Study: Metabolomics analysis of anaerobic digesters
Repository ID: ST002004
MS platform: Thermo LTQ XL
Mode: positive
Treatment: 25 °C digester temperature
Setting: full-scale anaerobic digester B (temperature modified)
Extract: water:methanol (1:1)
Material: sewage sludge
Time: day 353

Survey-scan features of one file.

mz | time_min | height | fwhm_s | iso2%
81.044 | 7.89 | 8.7e3 | 18 | -
398.002 | 7.89 | 8.3e3 | 9 | -
419.276 | 7.91 | 1.5e4 | 35 | -
160.107 | 7.91 | 1.2e4 | 7 | -
114.091 | 7.91 | 1.1e4 | 5 | -
411.726 | 7.92 | 2.0e4 | 11 | -
267.171 | 7.92 | 9.3e3 | 14 | -
287.116 | 7.94 | 1.0e5 | 21 | -
360.765 | 7.94 | 1.6e4 | 4 | -
286.108 | 7.94 | 1.6e4 | 12 | -
358.287 | 7.94 | 1.6e4 | 5 | -
267.133 | 7.94 | 1.1e4 | 9 | -
225.134 | 7.94 | 9.7e3 | 27 | -
289.112 | 7.94 | 8.1e3 | 17 | -
79.989 | 7.95 | 3.9e5 | 5 | -
165.109 | 7.95 | 1.2e5 | 11 | -
401.261 | 7.95 | 4.5e4 | 13 | -
192.141 | 7.95 | 3.7e4 | 22 | -
368.752 | 7.95 | 2.6e4 | 8 | -
295.165 | 7.95 | 1.5e4 | 20 | -
366.202 | 7.95 | 1.1e4 | 22 | -
164.049 | 7.95 | 8.6e3 | 18 | -
164.099 | 7.95 | 7.9e3 | 13 | -
95.024 | 7.95 | 7.9e3 | 19 | -
784.491 | 7.97 | 1.2e4 | 7 | -
180.138 | 7.97 | 8.9e3 | 10 | -
306.263 | 7.98 | 1.4e4 | 22 | -
207.159 | 8.00 | 1.2e4 | 33 | -
232.190 | 8.00 | 1.1e4 | 11 | -
475.324 | 8.01 | 1.8e4 | 14 | -
412.227 | 8.01 | 9.1e3 | 18 | -
380.300 | 8.03 | 2.5e4 | 6 | -
390.764 | 8.03 | 2.5e4 | 16 | -
263.142 | 8.03 | 2.4e4 | 15 | -
146.980 | 8.03 | 1.0e4 | 56 | -
300.289 | 8.03 | 1.0e4 | 5 | -
491.298 | 8.03 | 8.6e3 | 6 | -
245.185 | 8.04 | 2.5e5 | 15 | -
64.015 | 8.04 | 2.4e5 | 45 | -
433.739 | 8.04 | 2.5e4 | 5 | -
483.311 | 8.04 | 2.1e4 | 9 | -
390.765 | 8.04 | 2.0e4 | 19 | -
429.306 | 8.04 | 1.4e4 | 22 | -
416.328 | 8.04 | 1.2e4 | 9 | -
590.425 | 8.04 | 8.9e3 | 6 | -
60.044 | 8.06 | 3.9e5 | 4 | -
453.342 | 8.06 | 1.5e5 | 9 | -
472.315 | 8.06 | 8.1e4 | 13 | -
423.274 | 8.06 | 4.0e4 | 12 | -
500.379 | 8.06 | 1.6e4 | 18 | -
398.002 | 8.06 | 1.0e4 | 9 | -
123.089 | 8.09 | 2.5e4 | 13 | -
120.966 | 8.09 | 2.2e4 | 6 | -
464.333 | 8.09 | 1.5e4 | 11 | -
114.892 | 8.09 | 7.8e3 | 7 | -
402.313 | 8.10 | 3.8e4 | 4 | -
100.112 | 8.10 | 1.4e4 | 10 | -
286.108 | 8.10 | 1.3e4 | 4 | -
288.117 | 8.10 | 1.2e4 | 18 | -
260.222 | 8.10 | 8.2e3 | 27 | -
88.075 | 8.12 | 7.2e4 | 33 | -
412.778 | 8.12 | 2.9e4 | 5 | -
334.274 | 8.12 | 9.1e3 | 12 | -
60.044 | 8.13 | 3.6e5 | 8 | -
202.180 | 8.13 | 3.6e4 | 14 | -
81.987 | 8.13 | 3.4e4 | 9 | -
123.093 | 8.13 | 2.2e4 | 15 | -
247.209 | 8.13 | 2.2e4 | 4 | -
435.250 | 8.13 | 2.0e4 | 7 | -
114.091 | 8.13 | 1.9e4 | 23 | -
105.042 | 8.13 | 1.5e4 | 26 | -
415.291 | 8.13 | 1.4e4 | 33 | -
346.233 | 8.13 | 1.4e4 | 28 | -
97.076 | 8.13 | 1.4e4 | 4 | -
124.086 | 8.13 | 1.3e4 | 58 | -
194.724 | 8.13 | 1.2e4 | 39 | -
404.790 | 8.13 | 1.2e4 | 6 | -
281.149 | 8.13 | 1.1e4 | 9 | -
243.287 | 8.13 | 1.1e4 | 40 | -
111.091 | 8.13 | 1.1e4 | 11 | -
69.044 | 8.13 | 9.4e3 | 18 | -
56.049 | 8.13 | 7.8e3 | 11 | -
316.222 | 8.15 | 2.6e4 | 13 | -
104.992 | 8.15 | 1.2e4 | 15 | -
387.246 | 8.15 | 1.1e4 | 15 | -
402.815 | 8.15 | 1.1e4 | 13 | -
524.305 | 8.15 | 8.1e3 | 13 | -
424.327 | 8.16 | 2.4e4 | 8 | -
409.259 | 8.16 | 2.2e4 | 13 | -
109.076 | 8.16 | 2.2e4 | 13 | -
455.752 | 8.16 | 1.8e4 | 16 | -
249.126 | 8.16 | 1.3e4 | 9 | -
406.203 | 8.16 | 1.2e4 | 12 | -
326.068 | 8.16 | 7.9e3 | 13 | -
434.791 | 8.18 | 2.4e4 | 8 | -
164.115 | 8.19 | 2.1e4 | 11 | -
472.818 | 8.19 | 1.9e4 | 13 | -
419.724 | 8.19 | 1.4e4 | 16 | -
87.091 | 8.19 | 1.1e4 | 10 | -
60.044 | 8.21 | 3.5e5 | 9 | -
237.123 | 8.21 | 2.3e4 | 11 | -
286.120 | 8.21 | 2.1e4 | 19 | -
325.072 | 8.21 | 1.7e4 | 37 | -
229.227 | 8.21 | 1.2e4 | 6 | -
441.307 | 8.21 | 1.0e4 | 7 | -
409.761 | 8.21 | 9.9e3 | 6 | -
445.287 | 8.22 | 3.9e4 | 14 | -
178.122 | 8.22 | 1.7e4 | 21 | -
467.803 | 8.22 | 1.4e4 | 15 | -
433.739 | 8.22 | 1.2e4 | 5 | -
150.094 | 8.22 | 8.4e3 | 5 | -
330.238 | 8.24 | 2.0e4 | 17 | -
81.987 | 8.24 | 1.8e4 | 22 | -
446.339 | 8.24 | 1.7e4 | 10 | -
146.093 | 8.24 | 1.5e4 | 17 | -
114.893 | 8.24 | 9.4e3 | 7 | -
104.107 | 8.24 | 7.8e3 | 14 | -
431.272 | 8.25 | 1.8e4 | 19 | -
457.306 | 8.25 | 1.3e4 | 5 | -
164.121 | 8.25 | 1.1e4 | 7 | -
328.320 | 8.25 | 1.1e4 | 6 | -
442.238 | 8.25 | 1.1e4 | 6 | -
107.055 | 8.25 | 1.0e4 | 25 | -
82.970 | 8.25 | 8.8e3 | 36 | -
111.091 | 8.25 | 7.8e3 | 19 | -
446.841 | 8.28 | 1.1e4 | 13 | -
441.737 | 8.28 | 1.1e4 | 11 | -
165.109 | 8.30 | 1.5e5 | 14 | -
456.804 | 8.30 | 2.2e4 | 11 | -
112.895 | 8.30 | 1.7e4 | 31 | -
212.086 | 8.30 | 1.2e4 | 43 | -
247.209 | 8.30 | 1.0e4 | 10 | -
488.230 | 8.30 | 9.6e3 | 10 | -
449.795 | 8.30 | 8.9e3 | 12 | -
83.060 | 8.30 | 8.7e3 | 84 | -
431.774 | 8.30 | 8.1e3 | 11 | -
117.113 | 8.31 | 4.9e4 | 14 | -
326.066 | 8.31 | 9.5e3 | 36 | -
165.109 | 8.34 | 1.7e5 | 4 | 2
467.300 | 8.34 | 4.3e4 | 12 | -
376.321 | 8.34 | 2.2e4 | 7 | -
477.764 | 8.34 | 1.4e4 | 22 | -
164.171 | 8.34 | 1.2e4 | 54 | -
164.119 | 8.34 | 9.5e3 | 27 | -
468.854 | 8.34 | 8.4e3 | 6 | -
60.044 | 8.36 | 3.5e5 | 17 | -
350.068 | 8.36 | 6.5e4 | 32 | -
478.817 | 8.36 | 1.6e4 | 10 | -
352.064 | 8.36 | 9.2e3 | 14 | -
406.203 | 8.36 | 8.6e3 | 5 | -
333.042 | 8.37 | 1.2e5 | 23 | 10
170.128 | 8.37 | 2.2e4 | 18 | -
114.091 | 8.37 | 1.5e4 | 33 | -
95.060 | 8.37 | 1.1e4 | 40 | -
164.103 | 8.39 | 1.8e4 | 22 | -
146.093 | 8.39 | 1.6e4 | 19 | -
468.355 | 8.40 | 1.4e4 | 7 | -
391.284 | 8.40 | 1.0e4 | 92 | -
444.279 | 8.40 | 9.1e3 | 12 | -
358.367 | 8.40 | 8.3e3 | 7 | -
231.170 | 8.42 | 1.4e5 | 15 | -
118.086 | 8.42 | 1.1e5 | 21 | -
490.365 | 8.42 | 1.9e4 | 8 | -
500.830 | 8.42 | 1.2e4 | 10 | -
60.057 | 8.42 | 9.2e3 | 17 | -
126.127 | 8.42 | 8.2e3 | 8 | -
140.001 | 8.43 | 1.4e5 | 27 | -
287.116 | 8.43 | 1.2e5 | 31 | -
286.108 | 8.43 | 1.7e4 | 28 | -
489.815 | 8.43 | 1.4e4 | 14 | -
685.485 | 8.43 | 1.3e4 | 14 | -
649.414 | 8.43 | 9.0e3 | 5 | -
370.997 | 8.45 | 1.9e4 | 31 | -
164.140 | 8.45 | 1.2e4 | 7 | -
199.180 | 8.45 | 9.9e3 | 29 | -
355.024 | 8.45 | 9.4e3 | 19 | -
350.207 | 8.45 | 8.6e3 | 14 | -
489.313 | 8.48 | 3.8e4 | 11 | -
359.229 | 8.48 | 1.3e4 | 12 | -
453.786 | 8.48 | 1.2e4 | 11 | -
164.049 | 8.48 | 1.1e4 | 33 | -
104.106 | 8.48 | 1.1e4 | 8 | -
73.076 | 8.48 | 8.8e3 | 18 | -
178.125 | 8.49 | 2.6e4 | 20 | -
499.777 | 8.49 | 2.1e4 | 10 | -
401.275 | 8.49 | 1.3e4 | 15 | -
166.114 | 8.49 | 1.1e4 | 22 | -
480.279 | 8.49 | 9.9e3 | 10 | -
253.085 | 8.51 | 1.8e4 | 13 | -
521.790 | 8.51 | 1.7e4 | 12 | -
286.106 | 8.51 | 1.6e4 | 30 | -
326.065 | 8.51 | 9.9e3 | 12 | -
330.264 | 8.51 | 7.8e3 | 8 | -
453.285 | 8.52 | 1.8e4 | 14 | -
414.321 | 8.52 | 1.7e4 | 14 | -
522.842 | 8.52 | 1.6e4 | 12 | -
241.049 | 8.52 | 8.9e3 | 10 | -
104.992 | 8.54 | 2.1e4 | 21 | -
463.302 | 8.54 | 1.7e4 | 13 | -
314.280 | 8.54 | 1.5e4 | 4 | -
485.762 | 8.54 | 1.3e4 | 10 | -
293.127 | 8.54 | 1.2e4 | 41 | -
463.749 | 8.54 | 1.0e4 | 21 | -
302.305 | 8.54 | 8.8e3 | 6 | -
107.055 | 8.54 | 8.1e3 | 27 | -
512.378 | 8.55 | 1.0e4 | 12 | -
200.023 | 8.57 | 3.0e5 | 27 | -
511.326 | 8.57 | 2.9e4 | 13 | -
155.087 | 8.57 | 1.7e4 | 28 | -
288.117 | 8.57 | 1.4e4 | 27 | -
523.344 | 8.57 | 1.3e4 | 10 | -
236.078 | 8.57 | 9.3e3 | 8 | -
124.087 | 8.57 | 9.1e3 | 19 | -
431.286 | 8.57 | 8.1e3 | 21 | -
114.091 | 8.58 | 9.7e3 | 12 | -
88.075 | 8.60 | 5.9e4 | 26 | -
475.297 | 8.61 | 2.3e4 | 14 | -
117.113 | 8.63 | 1.1e5 | 21 | -
165.109 | 8.63 | 7.8e4 | 6 | -
302.207 | 8.63 | 2.6e4 | 13 | -
288.117 | 8.63 | 1.3e4 | 20 | -
205.097 | 8.63 | 9.7e3 | 12 | -
254.157 | 8.63 | 8.9e3 | 28 | -
104.739 | 8.63 | 8.1e3 | 11 | -
243.287 | 8.63 | 8.0e3 | 8 | -
533.840 | 8.64 | 1.3e4 | 10 | -
158.153 | 8.66 | 8.1e3 | 7 | -
320.258 | 8.67 | 1.4e5 | 10 | -
178.125 | 8.67 | 1.3e4 | 10 | -
364.090 | 8.67 | 1.2e4 | 31 | -
488.306 | 8.67 | 8.9e3 | 18 | -
166.086 | 8.69 | 4.1e4 | 21 | -
533.339 | 8.69 | 2.3e4 | 12 | -
268.097 | 8.69 | 2.2e4 | 11 | -
109.076 | 8.69 | 1.2e4 | 8 | -
126.021 | 8.70 | 3.5e4 | 30 | -
316.223 | 8.70 | 3.3e4 | 10 | -
146.093 | 8.70 | 9.6e3 | 13 | -
289.112 | 8.70 | 9.1e3 | 27 | -
332.218 | 8.72 | 1.8e4 | 32 | -
497.311 | 8.72 | 1.5e4 | 17 | -
543.804 | 8.72 | 1.2e4 | 20 | -
165.109 | 8.73 | 6.8e4 | 17 | -
566.869 | 8.73 | 1.0e4 | 6 | -
533.843 | 8.73 | 1.0e4 | 7 | -
60.349 | 8.73 | 8.6e3 | 37 | -
309.098 | 8.73 | 7.8e3 | 28 | -
348.289 | 8.75 | 3.3e4 | 9 | -
555.853 | 8.75 | 1.3e4 | 6 | -
507.776 | 8.76 | 1.2e4 | 15 | -
114.892 | 8.76 | 8.1e3 | 33 | -
278.955 | 8.76 | 8.0e3 | 15 | -
64.015 | 8.78 | 3.4e5 | 8 | -
74.096 | 8.78 | 9.7e4 | 77 | -
60.063 | 8.78 | 4.3e4 | 23 | -
59.061 | 8.78 | 3.9e4 | 5 | -
201.026 | 8.78 | 1.9e4 | 31 | -
105.042 | 8.78 | 1.1e4 | 13 | -
387.260 | 8.78 | 1.1e4 | 13 | -
98.975 | 8.78 | 8.9e3 | 4 | -
114.091 | 8.79 | 1.5e4 | 25 | -
81.044 | 8.79 | 9.5e3 | 49 | -
566.319 | 8.81 | 1.1e4 | 13 | -
565.819 | 8.81 | 9.2e3 | 7 | -
80.993 | 8.81 | 8.7e3 | 9 | -
60.044 | 8.82 | 3.7e5 | 5 | -
519.323 | 8.82 | 1.9e4 | 18 | -
555.352 | 8.82 | 1.7e4 | 13 | -
576.282 | 8.82 | 8.1e3 | 13 | -
217.154 | 8.84 | 4.2e4 | 8 | -
130.108 | 8.84 | 3.3e4 | 7 | -
286.106 | 8.84 | 2.1e4 | 13 | -
318.202 | 8.84 | 1.5e4 | 11 | -
123.093 | 8.84 | 9.7e3 | 5 | -
143.048 | 8.85 | 1.1e4 | 37 | -
207.159 | 8.85 | 1.1e4 | 41 | -
235.074 | 8.87 | 4.9e4 | 68 | -
81.987 | 8.87 | 2.5e4 | 8 | -
325.072 | 8.87 | 1.9e4 | 27 | -
565.817 | 8.87 | 1.5e4 | 10 | -
124.086 | 8.87 | 8.8e3 | 14 | -
555.855 | 8.88 | 1.4e4 | 9 | -
164.116 | 8.88 | 1.2e4 | 21 | -
611.354 | 8.88 | 9.5e3 | 16 | -
129.102 | 8.88 | 9.4e3 | 30 | -
267.172 | 8.88 | 8.6e3 | 8 | -
480.279 | 8.88 | 8.3e3 | 30 | -
60.055 | 8.90 | 2.3e4 | 7 | -
577.365 | 8.90 | 1.7e4 | 14 | -
96.921 | 8.90 | 1.2e4 | 13 | -
599.880 | 8.90 | 1.2e4 | 13 | -
499.372 | 8.90 | 1.1e4 | 59 | -
529.788 | 8.90 | 1.1e4 | 17 | -
588.331 | 8.90 | 1.0e4 | 7 | -
286.098 | 8.90 | 1.0e4 | 7 | -
519.826 | 8.91 | 1.1e4 | 6 | -
253.118 | 8.91 | 8.4e3 | 7 | -
286.120 | 8.93 | 2.3e4 | 14 | -
153.032 | 8.93 | 1.5e4 | 26 | -
364.285 | 8.93 | 1.2e4 | 6 | -
286.106 | 8.94 | 2.4e4 | 13 | -
587.830 | 8.94 | 2.0e4 | 9 | -
541.337 | 8.94 | 1.8e4 | 9 | -
373.244 | 8.94 | 1.7e4 | 12 | -
237.123 | 8.97 | 1.1e4 | 8 | -
124.095 | 8.99 | 9.0e3 | 6 | -
96.921 | 9.00 | 1.6e4 | 40 | -
563.852 | 9.00 | 7.8e3 | 7 | -
132.101 | 9.02 | 8.4e4 | 27 | -
104.992 | 9.02 | 2.5e4 | 25 | -
81.987 | 9.02 | 2.4e4 | 14 | -
138.938 | 9.02 | 1.2e4 | 13 | -
199.180 | 9.02 | 1.0e4 | 9 | -
112.895 | 9.03 | 2.2e4 | 18 | -
288.117 | 9.03 | 1.4e4 | 13 | -
599.378 | 9.03 | 1.4e4 | 23 | -
620.308 | 9.03 | 9.0e3 | 7 | -
136.940 | 9.05 | 1.2e5 | 15 | -
563.350 | 9.05 | 1.4e4 | 22 | -
612.321 | 9.05 | 8.2e3 | 8 | -
60.044 | 9.06 | 3.2e5 | 7 | -
233.149 | 9.06 | 5.0e4 | 14 | -
178.125 | 9.06 | 2.0e4 | 22 | -
326.066 | 9.06 | 1.5e4 | 31 | -
524.305 | 9.06 | 8.5e3 | 23 | -
316.985 | 9.08 | 1.5e4 | 21 | -
98.975 | 9.08 | 1.1e4 | 18 | -
411.321 | 9.08 | 1.0e4 | 29 | -
269.100 | 9.08 | 8.0e3 | 16 | -
609.844 | 9.11 | 1.5e4 | 11 | -
243.287 | 9.11 | 1.1e4 | 40 | -
403.254 | 9.11 | 8.6e3 | 20 | -
302.207 | 9.12 | 2.7e4 | 14 | -
124.095 | 9.12 | 1.2e4 | 8 | -
595.827 | 9.12 | 9.2e3 | 5 | -
480.280 | 9.12 | 8.4e3 | 7 | -
568.331 | 9.12 | 8.0e3 | 6 | -
455.347 | 9.14 | 1.9e4 | 68 | -
621.894 | 9.14 | 1.7e4 | 10 | -
105.042 | 9.14 | 1.2e4 | 17 | -
151.096 | 9.14 | 9.4e3 | 15 | -
585.363 | 9.15 | 1.2e4 | 16 | -
59.059 | 9.17 | 3.6e4 | 5 | -
288.117 | 9.17 | 1.6e4 | 11 | -
621.393 | 9.18 | 1.6e4 | 12 | -
631.857 | 9.18 | 1.2e4 | 19 | -
155.154 | 9.18 | 8.0e3 | 10 | -
140.001 | 9.20 | 2.4e5 | 35 | -
304.186 | 9.20 | 9.5e3 | 16 | -
59.066 | 9.20 | 9.3e3 | 15 | -
269.100 | 9.20 | 8.7e3 | 5 | -
60.044 | 9.21 | 3.0e5 | 5 | -
120.966 | 9.21 | 9.8e4 | 16 | -
338.967 | 9.23 | 1.1e4 | 32 | -
275.110 | 9.23 | 9.6e3 | 20 | -
391.284 | 9.23 | 8.6e3 | 17 | -
247.166 | 9.23 | 8.6e3 | 9 | -
653.870 | 9.24 | 1.3e4 | 26 | -
86.096 | 9.24 | 1.2e4 | 13 | -
199.180 | 9.24 | 8.2e3 | 13 | -
170.146 | 9.24 | 8.2e3 | 22 | -
195.043 | 9.24 | 8.0e3 | 22 | -
203.138 | 9.27 | 7.4e4 | 12 | -
286.120 | 9.27 | 2.7e4 | 8 | -
319.136 | 9.27 | 1.5e4 | 12 | -
643.405 | 9.27 | 1.2e4 | 8 | -
181.028 | 9.29 | 2.1e5 | 86 | -
136.940 | 9.29 | 1.9e5 | 13 | -
325.072 | 9.29 | 3.7e4 | 18 | -
199.038 | 9.29 | 3.2e4 | 70 | -
112.895 | 9.29 | 2.2e4 | 20 | -
392.315 | 9.29 | 1.6e4 | 10 | -
335.110 | 9.29 | 1.3e4 | 13 | -
200.019 | 9.29 | 1.1e4 | 11 | -
153.089 | 9.30 | 5.7e4 | 21 | -
60.057 | 9.32 | 1.4e4 | 14 | -
324.061 | 9.32 | 1.0e4 | 5 | -
611.354 | 9.32 | 7.8e3 | 8 | -
284.084 | 9.32 | 7.8e3 | 5 | -
104.992 | 9.33 | 4.0e4 | 37 | -
455.350 | 9.33 | 1.4e4 | 11 | -
179.035 | 9.33 | 1.3e4 | 19 | -
325.072 | 9.35 | 3.7e4 | 8 | -
286.123 | 9.35 | 1.9e4 | 5 | -
286.098 | 9.35 | 9.5e3 | 18 | -
435.250 | 9.36 | 1.7e4 | 48 | -
345.213 | 9.36 | 9.5e3 | 19 | -
218.943 | 9.36 | 9.4e3 | 9 | -
64.015 | 9.38 | 3.2e5 | 5 | -
118.086 | 9.38 | 8.6e4 | 25 | -
359.228 | 9.38 | 1.3e4 | 40 | -
206.046 | 9.38 | 1.2e4 | 36 | -
338.967 | 9.38 | 1.1e4 | 14 | -
217.004 | 9.38 | 9.2e3 | 20 | -
234.917 | 9.38 | 8.3e3 | 20 | -
330.042 | 9.39 | 2.6e4 | 18 | -
309.098 | 9.39 | 1.6e4 | 22 | -
241.049 | 9.39 | 1.1e4 | 46 | -
114.892 | 9.39 | 1.0e4 | 31 | -
639.855 | 9.39 | 9.3e3 | 7 | -
